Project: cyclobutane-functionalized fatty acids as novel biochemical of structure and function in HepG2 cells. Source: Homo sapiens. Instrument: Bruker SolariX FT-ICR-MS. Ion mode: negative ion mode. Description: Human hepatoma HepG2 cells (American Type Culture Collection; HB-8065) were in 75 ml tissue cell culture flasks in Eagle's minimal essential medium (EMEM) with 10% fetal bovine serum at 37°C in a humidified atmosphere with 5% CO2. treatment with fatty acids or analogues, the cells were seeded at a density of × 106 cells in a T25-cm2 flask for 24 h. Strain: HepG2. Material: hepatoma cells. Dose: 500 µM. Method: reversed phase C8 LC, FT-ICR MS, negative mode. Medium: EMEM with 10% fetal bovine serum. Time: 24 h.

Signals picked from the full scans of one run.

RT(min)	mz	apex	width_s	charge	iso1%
11.41	459.196	1.8e5	42	-	-
11.47	449.144	1.7e5	17	-	-
12.66	499.164	6.8e5	13	1	25
12.66	421.150	3.5e5	12	-	-
12.66	475.203	1.8e5	13	-	-
12.66	423.147	1.6e5	19	-	-
12.69	431.178	1.1e6	12	1	26
12.72	448.168	3.1e5	15	-	-
13.89	265.146	6.2e5	8	-	-
13.96	265.146	6.7e5	9	1	18
14.38	867.507	3.8e5	10	1	40
14.38	911.530	1.9e5	8	-	-
14.44	779.460	4.9e5	11	1	45
14.44	823.483	4.3e5	9	1	47
14.44	736.439	2.5e5	11	-	-
14.49	735.436	5.8e5	12	-	-
14.52	691.412	4.0e5	9	1	41
14.60	647.388	2.6e5	13	1	43
14.92	279.161	2.5e5	12	-	-
15.05	441.247	2.6e5	8	-	-
15.05	397.222	2.2e5	11	-	-
15.05	485.272	1.9e5	11	-	-
15.07	529.296	1.8e5	13	-	-
15.20	311.166	2.7e5	7	1	32
15.26	311.166	3.3e5	6	-	-
15.59	323.187	1.9e5	10	-	-
15.84	293.177	3.3e5	7	-	-
15.84	367.212	2.7e5	11	-	-
15.90	411.237	2.9e5	12	-	-
15.93	455.262	3.2e5	9	-	-
15.93	499.287	2.4e5	10	-	-
16.11	802.539	1.9e5	22	-	-
16.14	325.181	5.8e5	10	1	23
16.14	500.270	2.3e5	9	1	42
16.14	829.557	1.7e5	6	-	-
16.16	805.558	6.5e5	23	-	-
16.19	854.567	1.5e5	22	-	-
16.23	219.174	4.6e5	7	1	25
16.26	804.554	1.2e6	99	-	-
16.26	299.199	3.2e5	14	1	31
16.26	790.540	3.1e5	14	-	-
16.26	776.525	2.8e5	14	-	-
16.28	806.571	8.2e5	15	1	49
16.28	830.568	7.2e5	99	1	53
16.28	828.553	2.7e5	14	-	-
16.29	832.585	2.6e5	25	-	-
17.04	339.197	3.9e5	8	1	29
17.23	832.586	1.9e5	46	-	-
17.50	452.272	6.7e5	9	-	-
17.86	478.287	9.4e5	12	-	-
17.90	479.290	2.7e5	9	-	-
18.02	599.309	1.7e5	7	-	-
18.82	806.553	2.1e5	26	-	-
18.92	832.571	1.6e5	12	-	-
19.17	540.321	7.6e5	21	1	39
19.22	804.574	1.9e5	50	1	50
19.26	832.571	1.6e5	38	-	-
19.29	480.302	5.8e5	12	1	32
19.32	806.554	2.7e5	29	-	-
19.47	776.525	1.6e5	75	-	-
19.49	790.540	2.1e5	71	-	-
19.50	566.336	4.5e5	21	-	-
19.55	567.339	1.6e5	26	-	-
19.70	255.231	8.1e5	6	-	-
19.70	511.465	2.2e5	8	-	-
19.71	1014.775	1.9e5	13	-	-
19.76	1015.778	1.5e5	9	-	-
19.77	255.231	5.5e5	4	1	23
19.85	832.587	2.8e5	45	-	-
19.97	281.246	3.2e5	11	-	-
20.09	465.298	1.7e5	11	-	-
20.26	808.577	1.7e5	146	-	-
20.38	806.572	8.7e5	156	-	-
20.56	775.577	2.4e5	69	-	-
20.70	805.538	1.7e5	101	-	-
20.76	807.574	4.9e5	98	-	-
21.16	283.262	6.6e5	3	-	-
21.19	284.265	2.6e5	12	-	-
21.21	827.081	1.6e5	30	-	-
21.24	283.262	1.1e6	5	-	-
21.25	567.525	4.5e5	9	1	51
21.30	1042.804	2.9e5	13	1	70
21.40	832.589	2.0e5	17	-	-
21.45	830.589	1.6e5	36	-	-
21.46	779.544	2.6e5	25	-	-
21.49	804.574	3.0e5	126	-	-
21.52	268.202	2.2e5	132	-	-
21.54	806.556	4.8e5	40	-	-
21.54	804.535	3.3e5	132	1	56
21.55	778.540	4.8e5	29	-	-
21.56	805.578	1.8e5	31	-	-
21.58	804.554	4.1e6	132	1	49
21.64	830.568	2.0e6	129	-	-
21.67	832.572	2.8e5	128	-	-
21.68	297.277	8.6e5	5	-	-
21.70	830.547	1.7e5	134	-	-
21.76	824.522	1.7e5	26	-	-
21.77	297.277	2.1e6	6	-	-
21.79	297.277	3.2e6	5	1	26
21.88	297.277	1.0e7	7	-	-
21.92	1030.806	1.9e5	12	1	68
21.94	1082.834	4.3e5	13	1	67
21.95	297.277	1.1e7	8	1	21
21.95	595.556	9.0e6	9	1	40
21.95	1056.820	1.1e6	13	1	65
21.95	198.528	5.4e5	7	3	36
21.95	148.642	1.6e5	7	-	-
21.97	617.537	1.6e5	13	-	-
21.98	297.278	1.1e7	4	1	1
22.10	865.477	2.5e5	8	1	57
22.19	297.278	5.3e5	5	-	-
22.28	719.517	3.3e5	30	-	-
22.30	830.547	1.6e5	43	-	-
22.40	824.522	1.7e5	49	-	-
22.40	720.521	1.6e5	31	-	-
22.40	856.583	1.6e5	59	-	-
22.42	805.538	1.6e5	30	-	-
22.51	831.572	1.1e6	46	1	28
22.52	778.540	4.6e5	41	-	-
22.52	806.557	4.4e5	42	-	-
22.57	268.202	2.3e5	44	-	-
22.57	843.494	2.2e5	9	1	60
22.60	745.531	3.5e5	27	1	52
22.63	775.577	1.9e5	6	-	-
23.15	819.495	6.1e5	13	1	53
23.26	722.480	1.6e5	17	-	-
23.27	776.513	1.6e5	31	-	-
23.33	748.495	6.4e5	33	-	-
23.36	774.509	1.1e6	33	1	43
23.36	956.531	2.2e5	5	1	66
23.36	804.574	1.8e5	9	-	-
23.38	779.544	1.6e5	51	-	-
23.39	749.498	3.2e5	31	-	-
23.41	881.492	4.6e5	10	1	54
23.44	831.572	6.9e5	96	-	-
23.51	907.506	7.1e5	10	1	52
23.54	831.479	1.9e5	12	1	59
23.57	745.484	2.6e5	12	1	56
23.57	804.535	1.9e5	75	-	-
23.60	806.557	3.3e5	58	-	-
23.60	804.574	1.7e5	38	-	-
23.66	797.513	3.3e5	11	1	60
23.67	734.459	1.9e5	13	-	-
23.70	857.494	3.0e6	10	1	47
23.70	285.851	2.0e5	10	3	45
23.75	827.082	1.5e5	39	-	-
23.76	778.540	2.8e5	65	-	-
23.79	883.508	7.3e6	11	1	51
23.79	294.524	4.5e5	9	3	48
23.88	833.494	1.4e6	16	1	38
23.88	806.476	6.0e5	11	1	57
23.90	800.523	5.4e5	101	-	-
23.91	876.550	2.4e5	41	-	-
23.93	845.495	1.6e5	10	-	-
23.94	851.539	2.7e5	37	1	34
23.96	832.490	1.5e6	13	-	-
24.05	760.473	8.7e5	9	1	47
24.05	850.536	4.8e5	48	-	-
24.05	871.509	4.2e5	12	1	56
24.05	832.573	2.0e5	8	-	-
24.09	911.527	1.8e5	13	-	-
24.11	733.532	2.9e5	25	-	-
24.11	745.484	2.1e5	12	-	-
24.18	801.527	2.6e5	36	-	-
24.20	782.477	1.0e6	13	1	51
24.20	747.500	1.7e5	11	-	-
24.21	909.522	1.0e6	15	1	62
24.21	710.460	4.5e5	13	1	38
24.21	786.487	1.9e5	9	1	51
24.29	808.492	1.2e6	16	1	61
24.29	773.514	1.1e6	9	1	42
24.30	847.510	1.7e5	22	-	-
24.32	922.582	9.2e5	9	1	54
24.33	859.509	3.9e6	11	1	55
24.33	732.464	9.3e5	18	1	46
24.33	554.469	2.8e5	9	1	35
24.33	286.523	2.1e5	12	3	55
24.36	1745.967	1.6e5	5	1	76
24.41	736.474	2.4e6	13	1	44
24.42	295.195	8.2e5	4	-	-
24.42	580.484	1.9e5	10	-	-
24.42	1623.965	1.7e5	7	-	-
24.42	953.506	1.5e5	13	-	-
24.47	759.482	4.0e5	15	-	-
24.50	885.523	1.8e7	13	1	51
24.50	295.195	1.1e6	8	3	45
24.50	1771.977	4.0e5	9	1	105
24.50	442.785	2.7e5	13	2	54
24.50	774.508	2.5e5	24	-	-
24.51	760.539	5.1e5	9	1	38
24.53	836.514	8.0e5	11	1	26
24.54	758.479	8.0e5	22	-	-
24.56	686.461	8.0e5	14	1	45
24.59	861.525	4.5e6	13	1	51
24.60	906.588	4.2e5	10	1	47
24.60	287.195	2.6e5	13	3	50
24.62	899.538	2.7e5	11	1	57
24.65	785.496	3.6e5	39	1	36
24.71	712.476	1.1e6	13	1	43
24.71	784.493	7.3e5	32	-	-
24.74	873.524	8.8e5	9	1	52
24.74	744.545	3.2e5	9	1	54
24.74	563.331	2.3e5	10	-	-
24.74	724.475	1.6e5	17	-	-
24.77	746.479	1.8e5	15	-	-
24.78	911.537	9.2e5	10	1	49
24.78	981.097	1.6e5	12	-	-
24.81	834.505	4.0e6	14	1	51
24.81	747.500	1.4e6	11	1	45
24.81	278.187	2.2e5	14	3	43
24.81	659.451	1.8e5	12	1	50
24.81	837.513	1.7e5	10	-	-
24.84	773.514	1.7e5	11	-	-
24.86	750.489	2.8e5	15	1	44
24.86	295.867	2.8e5	13	3	47
24.87	1012.590	2.5e5	8	1	80
24.89	762.489	4.0e6	12	1	52
24.90	860.520	3.4e5	16	-	-
24.90	1650.999	2.5e5	7	1	82
24.90	254.179	2.2e5	11	3	50
24.95	788.484	4.2e5	12	1	55
24.95	1038.604	1.6e5	14	-	-
24.96	262.851	3.4e5	11	3	50
24.98	788.503	5.4e6	12	1	54
24.99	913.553	7.2e5	13	1	62
25.01	788.531	2.4e5	13	1	48
25.01	1677.007	2.1e5	15	1	92
25.02	953.202	1.9e5	5	-	-
25.02	951.204	1.6e5	10	1	64
25.04	295.867	6.8e5	6	3	71
25.05	645.437	1.6e5	18	-	-
25.07	1670.044	1.6e5	7	-	-
25.10	443.793	2.8e5	10	2	58
25.10	955.522	1.9e5	14	1	64
25.10	700.477	1.8e5	14	-	-
25.11	887.539	1.9e7	9	1	54
25.11	295.867	1.1e6	4	3	53
25.11	1699.002	2.4e5	10	1	109
25.13	1776.012	3.6e5	6	1	94
25.13	747.524	1.9e5	35	-	-
25.14	1626.995	3.7e5	8	1	110
25.14	1653.012	2.4e5	12	1	123
25.16	582.499	2.1e6	10	1	42
25.16	295.867	9.1e5	4	-	-
25.16	599.489	1.9e5	12	-	-
25.17	950.612	4.7e5	10	-	-
25.17	856.583	3.2e5	149	-	-
25.19	246.178	6.3e5	7	-	-
25.20	810.507	5.0e6	15	1	46
25.20	827.541	8.8e5	68	1	31
25.20	876.543	3.6e5	10	-	-
25.20	270.187	3.0e5	13	3	43
25.22	951.615	3.2e5	9	1	43
25.22	608.514	2.0e5	6	-	-
25.23	810.476	1.9e5	12	-	-
25.23	739.454	1.5e5	14	-	-
25.25	875.540	6.9e5	10	-	-
25.25	254.850	6.5e5	5	-	-
25.26	246.178	1.0e6	11	3	42
25.26	901.554	5.0e5	8	1	51
25.26	1549.963	2.1e5	14	1	140
25.29	738.490	1.7e7	14	1	44
25.29	369.261	2.4e5	14	2	47
25.29	661.490	1.9e5	9	-	-
25.31	863.540	1.1e6	13	1	57
25.31	1477.949	4.6e5	11	1	113
25.31	1546.005	2.3e5	19	-	-
25.31	1441.001	1.7e5	12	1	92
25.31	1519.993	1.7e5	11	1	80
25.31	806.473	1.7e5	12	-	-
25.32	255.185	6.6e5	5	3	26
25.34	760.494	2.1e6	24	1	46
25.34	826.537	1.6e6	76	-	-
25.34	1503.959	1.0e6	11	1	110
25.34	1575.969	2.4e5	16	1	93
25.34	687.505	2.1e5	8	1	59
25.34	788.569	1.8e5	9	1	71
25.34	1629.012	1.6e5	7	1	98
25.35	1467.020	3.4e5	10	1	114
25.35	382.256	2.3e5	11	2	47
25.37	764.504	2.7e7	12	1	47
25.37	254.850	1.7e6	11	3	45
25.37	1529.978	1.5e6	9	1	96
25.37	382.270	3.9e5	12	2	49
25.37	1524.024	2.3e5	11	1	88
25.37	152.912	1.9e5	11	-	-
25.37	1496.995	1.8e5	6	-	-
25.38	832.488	2.5e5	14	-	-
25.38	1655.028	1.8e5	15	1	112
25.38	581.516	1.7e5	9	-	-
25.40	1525.970	3.1e5	17	1	73
25.43	1453.953	3.4e5	12	1	81
25.43	746.495	2.2e5	12	-	-
25.44	611.477	3.5e5	14	1	58
25.44	1657.029	1.5e5	8	-	-
25.46	724.313	3.9e5	9	1	54
25.46	688.459	2.0e5	10	-	-
25.47	852.552	8.6e5	77	-	-
25.47	1479.962	4.1e5	22	1	87
25.47	916.572	3.5e5	16	-	-
25.47	772.509	1.9e5	12	-	-
25.47	1552.979	1.6e5	25	-	-
25.49	1066.633	9.5e5	7	1	75
25.49	788.513	2.0e5	22	-	-
25.50	838.526	2.4e5	15	-	-
25.50	762.499	2.0e5	21	-	-
25.52	688.477	3.6e6	13	1	40
25.52	1040.619	7.6e5	7	1	62
25.52	229.505	2.1e5	12	3	39
25.53	786.509	2.1e6	22	-	-
25.53	915.569	6.1e5	16	-	-
25.53	637.492	5.2e5	15	1	50
25.53	853.555	4.9e5	61	1	33
25.53	798.508	1.8e5	27	1	65
25.53	862.535	1.7e5	47	-	-
25.55	836.522	1.3e6	20	-	-
25.55	1475.956	1.6e5	10	-	-
25.55	1501.964	1.6e5	13	-	-
25.56	357.261	2.4e5	13	2	46
25.56	1418.012	2.3e5	17	-	-
25.56	1403.941	2.2e5	13	1	95
25.56	917.575	1.6e5	13	-	-
25.58	889.555	4.6e6	13	1	56
25.58	296.540	2.7e5	12	3	55
25.58	1606.007	2.5e5	9	-	-
25.58	1495.985	2.2e5	13	-	-
25.58	786.490	1.6e5	20	-	-
25.59	714.491	1.5e7	14	1	45
25.59	238.177	9.6e5	4	3	43
25.59	837.525	6.7e5	20	-	-
25.59	1429.951	6.5e5	10	1	74
25.59	775.530	3.9e5	11	-	-
25.59	715.519	2.3e5	13	-	-
25.61	687.482	2.9e5	12	-	-
25.61	782.475	1.8e5	22	-	-
25.61	1445.979	1.7e5	18	1	135
25.62	246.850	6.3e5	5	-	-
25.62	747.530	3.3e5	65	1	42
25.62	1277.755	2.6e5	9	1	78
25.62	1417.010	2.6e5	16	-	-
25.62	1605.005	2.4e5	8	-	-
25.62	1458.980	1.7e5	6	-	-
25.62	824.522	1.6e5	31	-	-
25.62	714.541	1.6e5	13	-	-
25.64	787.512	9.6e5	29	-	-
25.64	238.178	9.4e5	7	-	-
25.64	726.491	5.1e5	12	1	47
25.64	747.565	3.1e5	75	-	-
25.64	663.506	1.9e5	21	-	-
25.64	1474.008	1.6e5	29	-	-
25.64	1496.993	1.6e5	4	-	-
25.65	1455.968	6.9e5	12	1	93
25.68	752.505	1.5e6	15	1	46
25.68	1527.983	2.7e5	18	1	80
25.68	1251.742	2.1e5	13	1	94
25.68	1024.625	2.1e5	8	1	84
25.68	1502.969	2.0e5	15	-	-
25.68	747.521	1.7e5	17	-	-
25.70	1025.216	2.0e5	11	-	-
25.71	749.554	5.2e5	62	-	-
25.71	1027.217	1.6e5	8	-	-
25.73	740.505	1.8e7	16	1	43
25.73	246.850	1.1e6	13	3	44
25.73	1481.977	5.1e5	13	1	93
25.73	370.269	2.8e5	14	2	45
25.73	1531.995	2.0e5	22	-	-
25.73	1523.013	1.6e5	32	-	-
25.74	743.515	3.7e5	15	-	-
25.74	812.543	1.6e5	37	-	-
25.76	814.527	3.3e5	33	-	-
25.76	808.490	2.1e5	20	-	-
25.76	1556.000	1.6e5	5	-	-
25.77	1443.017	2.7e5	27	1	80
25.79	247.184	3.8e5	13	3	27
25.79	748.532	1.5e5	17	-	-
25.80	747.547	4.3e6	77	-	-
25.80	812.523	2.3e6	38	1	53
25.80	722.496	4.0e5	10	1	50
25.83	1054.634	2.8e5	10	1	51
25.83	748.568	1.6e5	45	-	-
25.85	778.517	4.0e5	12	1	70
25.85	1522.008	1.8e5	32	-	-
25.86	748.510	6.1e5	13	1	39
25.86	249.198	2.5e5	75	-	-
25.88	1532.995	2.3e5	22	-	-
25.88	888.549	1.8e5	20	-	-
25.89	790.519	3.5e6	22	1	51
25.89	748.551	1.9e6	73	-	-
25.89	816.532	5.2e5	12	1	47
25.89	1553.991	1.8e5	20	-	-
25.91	610.530	5.9e5	11	1	46
25.91	263.523	2.1e5	22	-	-
25.91	1558.002	1.6e5	13	-	-
25.94	978.642	9.4e5	9	1	60
25.94	689.521	2.8e5	16	1	65
25.95	857.586	2.0e5	87	-	-
25.97	1004.655	5.0e5	13	1	57
25.97	1030.669	2.6e5	8	1	55
25.98	255.523	4.7e5	4	-	-
26.00	838.537	7.2e5	22	1	57
